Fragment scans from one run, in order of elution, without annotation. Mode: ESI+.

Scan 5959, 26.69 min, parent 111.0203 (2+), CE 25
# large (40-100%)
69.045 97.009 108.517
# medium (10-40%)
98.512 99.512 100.011 106.015 111.020 115.964 116.972 133.975 156.991 202.078
# small (0-10%)
55.054 70.048 71.285 78.999 87.004 88.004 88.503 109.019 113.109 131.974 138.980 139.988 142.529 154.426 154.990

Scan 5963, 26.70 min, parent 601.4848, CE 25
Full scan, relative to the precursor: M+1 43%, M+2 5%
# large (40-100%)
601.486
# medium (10-40%)
229.002
# small (0-10%)
197.012 198.991 202.078 213.007 214.007 214.986 222.007 230.002 230.981 231.017 232.996 236.023 238.002 247.012 248.991 252.017 267.090 281.106 283.085 284.085 297.101 299.079 306.100 317.090 435.279 449.294

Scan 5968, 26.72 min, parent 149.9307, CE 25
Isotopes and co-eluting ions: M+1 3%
# large (40-100%)
80.065 83.898 107.952

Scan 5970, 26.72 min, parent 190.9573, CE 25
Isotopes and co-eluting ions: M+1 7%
# large (40-100%)
108.904 149.931
# small (0-10%)
55.066 57.070 59.049 77.876 106.905 121.966 149.023 167.055 167.941 169.035 190.957

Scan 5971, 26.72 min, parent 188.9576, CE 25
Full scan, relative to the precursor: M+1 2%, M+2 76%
# large (40-100%)
106.905 147.931
# medium (10-40%)
165.942
# small (0-10%)
150.914 150.929 150.936 163.193 188.957

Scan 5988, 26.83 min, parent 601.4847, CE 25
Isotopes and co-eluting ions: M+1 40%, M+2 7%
# large (40-100%)
601.486
# medium (10-40%)
213.007 214.986 229.002 247.012
# small (0-10%)
197.012 198.991 202.078 222.007 230.002 230.980 232.996 236.023 238.002 248.991 252.017 253.019 267.090 268.090 281.106 282.106 283.085 297.100 299.080 306.100 322.096 435.278 449.291

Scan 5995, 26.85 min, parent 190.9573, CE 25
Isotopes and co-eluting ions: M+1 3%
# large (40-100%)
108.904 149.931
# medium (10-40%)
167.941
# small (0-10%)
59.049 61.976 106.905 140.951 149.023 150.929 150.935 150.942 167.056 190.957

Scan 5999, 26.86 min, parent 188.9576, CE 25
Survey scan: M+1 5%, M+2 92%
# large (40-100%)
106.904 147.931
# small (0-10%)
150.931 150.941 158.205 165.942 188.957

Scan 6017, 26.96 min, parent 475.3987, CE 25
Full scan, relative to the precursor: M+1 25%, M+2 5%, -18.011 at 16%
# large (40-100%)
171.014 172.014 173.011
# medium (10-40%)
155.019 194.030 196.027 202.078 239.113 240.114 241.110 392.308
# small (0-10%)
86.059 156.019 157.016 195.030 224.118 225.113 229.244 262.128 277.170 291.059 309.196 328.771 352.908 393.304

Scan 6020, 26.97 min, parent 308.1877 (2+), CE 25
# large (40-100%)
150.931 202.078
# medium (10-40%)
76.622 79.215 85.475 86.039 88.342 94.333 98.923 101.520 102.651 121.308 129.917 134.092 135.052 136.027 150.938 171.427 173.544 193.804 224.236 368.492 550.497

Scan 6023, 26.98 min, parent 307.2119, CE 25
# large (40-100%)
171.014 202.078 239.113
# medium (10-40%)
99.080 130.935 143.045 193.933 227.252 268.900 275.799

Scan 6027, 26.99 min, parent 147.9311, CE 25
# large (40-100%)
123.964
# medium (10-40%)
64.927
# small (0-10%)
80.022 94.059 101.060 105.954 113.085

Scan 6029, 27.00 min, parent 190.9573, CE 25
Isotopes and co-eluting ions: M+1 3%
# large (40-100%)
108.904 149.931
# small (0-10%)
52.055 59.049 63.946 75.912 149.023 167.055 167.941 190.957

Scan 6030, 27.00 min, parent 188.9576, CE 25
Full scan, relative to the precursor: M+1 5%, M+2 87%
# large (40-100%)
106.905 147.931
# small (0-10%)
52.897 62.010 70.047 165.942 188.957

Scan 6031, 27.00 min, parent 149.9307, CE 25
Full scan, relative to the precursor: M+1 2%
# large (40-100%)
87.517 104.825 138.026 145.100

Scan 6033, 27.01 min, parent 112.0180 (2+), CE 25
# large (40-100%)
97.009 98.007 108.517 109.515 115.964 202.078
# medium (10-40%)
57.392 58.175 64.237 75.248 79.446 88.503 99.512 100.011 106.015 107.013 112.018 113.941 116.962 117.960 124.782 131.534 133.975 148.588 156.990 161.554 173.543 173.730

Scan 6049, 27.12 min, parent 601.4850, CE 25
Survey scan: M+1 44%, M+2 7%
# large (40-100%)
229.001
# medium (10-40%)
197.012 213.007 214.986 230.001 232.996 236.023 247.012 252.018 267.090 281.106 283.085 297.101 299.080 601.488
# small (0-10%)
198.013 198.991 202.078 215.985 222.008 230.980 231.017 238.002 248.012 248.992 282.107 306.101 435.277

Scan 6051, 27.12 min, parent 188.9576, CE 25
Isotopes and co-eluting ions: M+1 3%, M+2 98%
# large (40-100%)
106.905 147.931
# medium (10-40%)
165.942
# small (0-10%)
72.979 105.140 188.958

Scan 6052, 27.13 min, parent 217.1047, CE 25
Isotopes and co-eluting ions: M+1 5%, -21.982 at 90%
# large (40-100%)
217.105
# medium (10-40%)
202.078
# small (0-10%)
100.111 121.104 143.080 180.233 189.044 212.027

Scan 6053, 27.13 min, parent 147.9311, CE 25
# large (40-100%)
123.964
# medium (10-40%)
64.927
# small (0-10%)
55.054 63.887 63.983 93.856 105.954

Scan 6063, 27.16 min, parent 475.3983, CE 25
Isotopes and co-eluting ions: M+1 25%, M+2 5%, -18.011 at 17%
# large (40-100%)
171.014 475.400
# medium (10-40%)
153.003 155.019 172.014 221.102 239.113 391.306 392.308 458.391
# small (0-10%)
137.008 154.003 155.000 156.019 173.011 194.030 202.078 222.103 223.118 224.120 240.114 389.292 393.306 407.300 408.303 435.297 457.390 459.390

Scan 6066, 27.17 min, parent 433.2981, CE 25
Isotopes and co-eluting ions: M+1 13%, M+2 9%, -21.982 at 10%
# large (40-100%)
393.297
# medium (10-40%)
229.001 433.298
# small (0-10%)
95.017 106.972 150.929 150.937 168.104 197.011 198.991 202.078 213.007 214.986 230.001 232.996 267.090 281.105 283.085 297.101 299.080 315.185 361.422

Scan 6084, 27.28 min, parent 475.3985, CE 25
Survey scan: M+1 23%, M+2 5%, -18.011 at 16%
# large (40-100%)
171.014 239.113 475.400
# medium (10-40%)
155.019 194.030 262.129 391.306
# small (0-10%)
153.003 156.019 172.014 178.035 195.029 202.078 221.103 223.118 240.114 246.134 263.130 389.290 392.308 407.301 408.304 414.321 415.324 430.317 433.298 434.300 457.389

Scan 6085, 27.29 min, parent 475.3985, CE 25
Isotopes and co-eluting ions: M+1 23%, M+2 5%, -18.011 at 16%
# large (40-100%)
171.014 239.113 475.400
# medium (10-40%)
153.003 155.019 172.014 221.103 223.118 240.114 391.306 392.308 457.389 458.392
# small (0-10%)
137.008 154.003 173.011 194.030 202.078 222.103 241.110 389.290 390.291 393.306 407.301 408.302 434.301 435.296 459.391

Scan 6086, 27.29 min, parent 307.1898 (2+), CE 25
# large (40-100%)
171.014 202.078
# medium (10-40%)
124.953 126.366 146.063 163.441 164.831 173.549 382.026 392.393 528.037 579.364

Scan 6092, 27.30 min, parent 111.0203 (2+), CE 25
# large (40-100%)
69.045 88.004
# medium (10-40%)
88.503 97.010 99.512 113.964 115.964 133.975 202.078
# small (0-10%)
61.946 73.169 74.231 79.498 83.049 87.004 89.531 90.244 92.918 92.922 98.512 102.303 158.135 167.092 173.547 174.408 176.506

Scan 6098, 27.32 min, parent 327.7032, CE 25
# large (40-100%)
98.984
# medium (10-40%)
174.992 202.078
# small (0-10%)
71.086 74.882 93.127 133.086 251.001 295.682

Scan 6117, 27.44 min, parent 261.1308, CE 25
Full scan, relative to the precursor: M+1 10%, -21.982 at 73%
# large (40-100%)
261.131
# medium (10-40%)
202.078
# small (0-10%)
91.048 129.055 130.058 146.994 171.015 174.958 200.070 248.067

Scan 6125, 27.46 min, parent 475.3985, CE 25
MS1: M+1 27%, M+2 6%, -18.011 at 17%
# large (40-100%)
171.014 475.400
# medium (10-40%)
153.003 155.019 221.102 223.118 239.113 391.306 457.389
# small (0-10%)
137.009 154.003 172.014 178.035 194.030 202.078 222.104 240.115 246.134 262.129 389.290 390.292 392.308 407.300 408.302 414.322 433.299 434.301 458.391

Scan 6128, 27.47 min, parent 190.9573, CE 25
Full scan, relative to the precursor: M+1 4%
# large (40-100%)
108.904 149.931
# small (0-10%)
59.049 77.886 86.117 106.905 149.023 150.026 150.898 150.931 150.938 167.055 167.941 169.035 190.958

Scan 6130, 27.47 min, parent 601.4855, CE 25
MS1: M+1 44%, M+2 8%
# large (40-100%)
229.001
# medium (10-40%)
197.012 198.991 213.007 214.986 230.002 232.996 238.002 247.012 252.017 267.090 281.106 283.085 297.100 299.080
# small (0-10%)
198.012 202.078 214.006 217.002 222.007 230.981 231.017 236.022 248.991 282.107 306.101 320.116 435.279

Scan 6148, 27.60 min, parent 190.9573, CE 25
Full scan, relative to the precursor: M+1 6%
# large (40-100%)
108.904 149.931
# medium (10-40%)
167.941
# small (0-10%)
55.933 59.049 89.052 128.063 135.945 141.841 149.023 167.056 169.035 190.957

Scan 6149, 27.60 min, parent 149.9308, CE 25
# large (40-100%)
78.950 108.081 142.005

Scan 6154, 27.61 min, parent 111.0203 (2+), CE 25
# large (40-100%)
69.045
# medium (10-40%)
88.503 97.010 99.512 100.011 106.015 108.518 111.020 115.964 133.975 202.078
# small (0-10%)
54.248 55.054 56.148 58.171 60.516 64.815 65.460 67.629 82.946 88.005 116.972 117.125 122.811 131.533 136.240 156.990 202.993

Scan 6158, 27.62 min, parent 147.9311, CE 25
# large (40-100%)
123.964
# medium (10-40%)
64.927
# small (0-10%)
53.020 69.930 101.060

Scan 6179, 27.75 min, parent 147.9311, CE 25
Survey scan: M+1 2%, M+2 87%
# large (40-100%)
123.964
# medium (10-40%)
64.927
# small (0-10%)
101.059 105.954

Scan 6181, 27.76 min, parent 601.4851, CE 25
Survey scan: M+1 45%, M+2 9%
# large (40-100%)
229.001
# medium (10-40%)
197.012 213.007 214.986 232.996 247.012 252.017 267.090 281.105 283.085 297.100 299.079
# small (0-10%)
198.991 202.078 217.001 230.001 230.980 231.017 236.023 238.002 248.991 282.107 300.079 306.100 317.090 320.116 351.183 435.278

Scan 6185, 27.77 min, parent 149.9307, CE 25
# large (40-100%)
110.105 112.100 113.964

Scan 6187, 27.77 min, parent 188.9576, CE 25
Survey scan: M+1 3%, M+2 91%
# large (40-100%)
106.904 147.931
# medium (10-40%)
165.942
# small (0-10%)
188.958

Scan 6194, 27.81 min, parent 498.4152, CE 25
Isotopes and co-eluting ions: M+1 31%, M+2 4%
# large (40-100%)
171.014 475.399
# medium (10-40%)
155.019 194.030 239.113 391.306 476.402
# small (0-10%)
153.003 172.014 178.035 195.030 212.040 221.102 223.118 240.114 246.134 262.129 392.308 407.301 414.322 457.389 498.415

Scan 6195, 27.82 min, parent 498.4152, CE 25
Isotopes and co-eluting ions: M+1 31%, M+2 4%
# large (40-100%)
171.014 475.400 476.402
# medium (10-40%)
153.003 155.019 172.014 221.102 239.113 391.306 392.308 477.401
# small (0-10%)
137.009 154.003 156.019 173.011 194.030 222.104 223.118 224.119 240.114 241.110 262.129 389.290 393.306 407.301 408.303 457.389 458.392

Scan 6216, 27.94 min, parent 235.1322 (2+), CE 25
# large (40-100%)
173.549 195.087 202.078
# medium (10-40%)
76.249 79.682 89.649 93.992 96.473 99.615 122.252 154.885 223.468

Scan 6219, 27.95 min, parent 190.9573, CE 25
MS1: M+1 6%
# large (40-100%)
108.904 149.931
# small (0-10%)
59.049 106.905 149.023 151.179 167.055 167.941 190.957

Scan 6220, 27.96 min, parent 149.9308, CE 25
# large (40-100%)
52.867 55.331 62.304 72.953 74.663 130.076

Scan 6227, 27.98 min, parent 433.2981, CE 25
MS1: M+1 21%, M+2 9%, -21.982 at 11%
# large (40-100%)
393.297 433.298
# small (0-10%)
71.086 93.100 202.078 213.007 214.987 229.001 247.012 248.289 252.017 252.765 258.748 267.090 281.106

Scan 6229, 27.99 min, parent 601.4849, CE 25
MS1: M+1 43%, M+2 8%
# large (40-100%)
601.486
# medium (10-40%)
213.007 229.001 247.012
# small (0-10%)
197.012 198.012 198.991 202.078 214.986 217.001 222.007 230.001 230.981 231.017 232.996 236.022 238.002 248.991 252.017 253.997 267.090 281.106 282.107 283.085 297.101 299.080 306.101 435.277

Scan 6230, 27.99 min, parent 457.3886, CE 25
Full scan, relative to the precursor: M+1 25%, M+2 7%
# large (40-100%)
171.014 202.078
# medium (10-40%)
117.036 150.932 150.938 195.216 232.780

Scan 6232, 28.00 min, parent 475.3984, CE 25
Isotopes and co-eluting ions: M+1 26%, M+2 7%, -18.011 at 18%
# large (40-100%)
171.014 475.400
# medium (10-40%)
155.019 194.030 239.113 391.306
# small (0-10%)
153.003 172.014 178.035 195.029 202.078 223.118 240.114 246.134 262.129 299.079 392.309 407.301 408.303 414.322 433.299 434.301 457.387

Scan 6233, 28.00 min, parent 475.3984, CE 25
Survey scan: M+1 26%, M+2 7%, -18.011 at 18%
# large (40-100%)
171.014
# medium (10-40%)
153.003 155.019 172.014 239.113 475.400
# small (0-10%)
137.008 154.003 155.000 156.019 157.016 173.011 173.018 194.030 202.078 221.102 222.104 223.118 240.114 262.128 389.290 390.292 391.305 392.308 393.303 457.388 458.392 459.393

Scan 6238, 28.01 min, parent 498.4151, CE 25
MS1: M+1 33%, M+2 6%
# large (40-100%)
171.014 475.399
# medium (10-40%)
155.019 194.030 239.113 476.402
# small (0-10%)
153.003 172.014 178.035 195.031 221.102 223.118 240.114 246.134 262.129 391.306 392.308 407.301 414.322 457.390 498.415

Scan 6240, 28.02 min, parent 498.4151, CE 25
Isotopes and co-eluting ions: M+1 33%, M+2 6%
# large (40-100%)
171.014 475.399 476.402
# medium (10-40%)
153.003 155.019 172.014 221.102 239.113 391.305 457.389 458.392 477.400
# small (0-10%)
137.008 154.003 156.019 173.011 194.030 222.104 223.118 224.120 240.114 262.129 389.289 392.308 393.306 407.301 408.303 459.390

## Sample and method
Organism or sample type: Homo sapiens
Mass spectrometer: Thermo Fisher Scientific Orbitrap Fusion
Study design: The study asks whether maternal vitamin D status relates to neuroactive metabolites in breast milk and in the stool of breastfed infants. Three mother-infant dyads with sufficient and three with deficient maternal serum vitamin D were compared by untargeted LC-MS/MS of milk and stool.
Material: breast milk
Clinical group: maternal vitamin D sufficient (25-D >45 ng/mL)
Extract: methanol
Run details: sample source: Maternal Breast Milk MS Ionization; chromatography: Reversed phase; Phenomenex Luna C18 (100 mm x 1 mm, 3-micron, 100 angstrom Pore)
Dataset: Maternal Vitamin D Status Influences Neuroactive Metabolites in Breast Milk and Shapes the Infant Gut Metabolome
